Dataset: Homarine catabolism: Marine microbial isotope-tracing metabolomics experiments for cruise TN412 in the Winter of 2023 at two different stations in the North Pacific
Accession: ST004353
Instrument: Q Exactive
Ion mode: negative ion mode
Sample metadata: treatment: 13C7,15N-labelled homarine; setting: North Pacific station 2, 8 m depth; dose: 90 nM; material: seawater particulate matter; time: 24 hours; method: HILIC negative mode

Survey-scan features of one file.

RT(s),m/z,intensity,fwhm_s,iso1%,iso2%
196,138.030,5.4e4,38,-,-
196,377.983,5.1e4,18,-,-
196,94.004,5.1e4,6,-,-
196,239.106,5.0e4,21,-,-
196,85.040,4.9e4,24,-,-
196,157.011,4.7e4,9,-,-
196,215.068,4.5e4,11,-,-
196,201.089,4.1e4,18,-,-
196,230.105,3.7e4,9,-,-
196,96.044,3.7e4,18,-,-
197,114.935,5.4e4,8,-,-
197,174.067,4.3e4,23,-,-
197,212.237,4.1e4,9,-,-
198,109.051,5.6e4,53,-,-
198,76.003,5.6e4,14,-,-
198,124.001,3.6e4,28,-,-
200,112.998,5.2e4,38,-,-
201,61.001,3.2e5,7,-,-
202,128.034,3.5e4,9,-,-
203,116.927,3.3e5,26,-,-
203,61.115,1.8e5,7,-,-
203,182.012,9.5e4,24,-,-
203,156.056,5.6e4,32,-,-
203,146.024,4.8e4,58,-,-
203,112.039,4.2e4,22,-,-
204,68.024,5.3e4,8,-,-
204,112.984,4.4e4,9,-,-
204,559.815,4.4e4,7,-,-
204,283.630,4.4e4,99,-,-
204,221.155,3.6e4,12,-,-
204,211.277,3.5e4,22,-,-
205,146.054,4.0e4,10,-,-
205,143.035,3.9e4,15,-,-
206,115.039,3.5e4,32,-,-
206,93.017,3.4e4,6,-,-
207,265.130,5.5e4,16,-,-
207,160.062,5.1e4,15,-,-
207,137.046,4.1e4,10,-,-
208,206.950,3.8e4,36,-,-
208,718.762,3.4e4,20,-,-
209,824.725,5.2e4,5,-,-
209,250.036,4.0e4,19,-,-
213,61.016,3.2e5,12,-,-
213,196.910,4.3e4,11,-,-
213,199.073,4.2e4,17,-,-
213,110.024,4.0e4,14,-,-
214,61.115,1.5e5,9,-,-
214,212.017,4.3e4,47,-,-
215,61.017,3.3e5,8,-,-
215,61.004,5.9e4,17,-,-
215,212.240,4.2e4,19,-,-
216,471.943,8.6e4,11,-,-
216,164.046,4.9e4,13,-,-
216,157.011,3.7e4,6,-,-
216,80.916,4.3e4,25,-,-
217,61.027,9.0e4,28,-,-
217,140.046,4.6e4,11,-,-
217,99.008,4.2e4,16,-,-
217,115.050,4.0e4,16,-,-
218,116.927,3.0e5,26,-,-
218,78.918,5.0e4,76,-,-
218,176.082,3.4e4,14,-,-
218,88.039,3.3e4,8,-,-
219,101.980,4.6e4,29,-,-
220,325.184,4.8e4,15,-,-
221,139.050,4.9e4,29,-,-
221,171.138,4.6e4,36,-,-
221,148.112,3.8e4,5,-,-
222,114.935,6.2e4,12,-,-
223,151.039,4.9e4,23,-,-
223,337.906,3.5e4,17,-,-
225,249.098,4.0e4,8,-,-
228,129.055,5.9e4,59,-,-
228,61.006,3.9e4,7,-,-
228,122.035,2.4e5,16,-,-
228,97.040,1.6e5,18,-,-
228,84.044,9.6e4,23,-,-
228,94.040,6.5e4,10,-,-
228,137.046,6.4e4,11,-,-
228,112.998,4.9e4,25,-,-
228,87.008,4.7e4,29,-,-
229,194.905,4.9e4,64,-,-
229,119.035,4.6e4,4,-,-
229,110.024,3.9e4,10,-,-
229,168.999,3.8e4,13,-,-
230,61.036,7.8e4,28,-,-
231,87.044,2.8e5,143,-,-
232,61.004,6.8e4,8,-,-
234,114.935,4.5e4,8,-,-
235,95.979,1.4e5,74,-,-
235,151.062,5.2e4,26,-,-
235,126.030,4.1e4,7,-,-
235,559.815,3.7e4,15,-,-
235,226.982,3.5e4,11,-,-
236,134.046,1.2e5,28,-,-
236,136.990,4.5e4,15,-,-
236,189.089,4.4e4,7,-,-
236,191.057,4.0e4,14,-,-
237,202.073,1.0e5,14,-,-
237,183.067,6.3e4,22,-,-
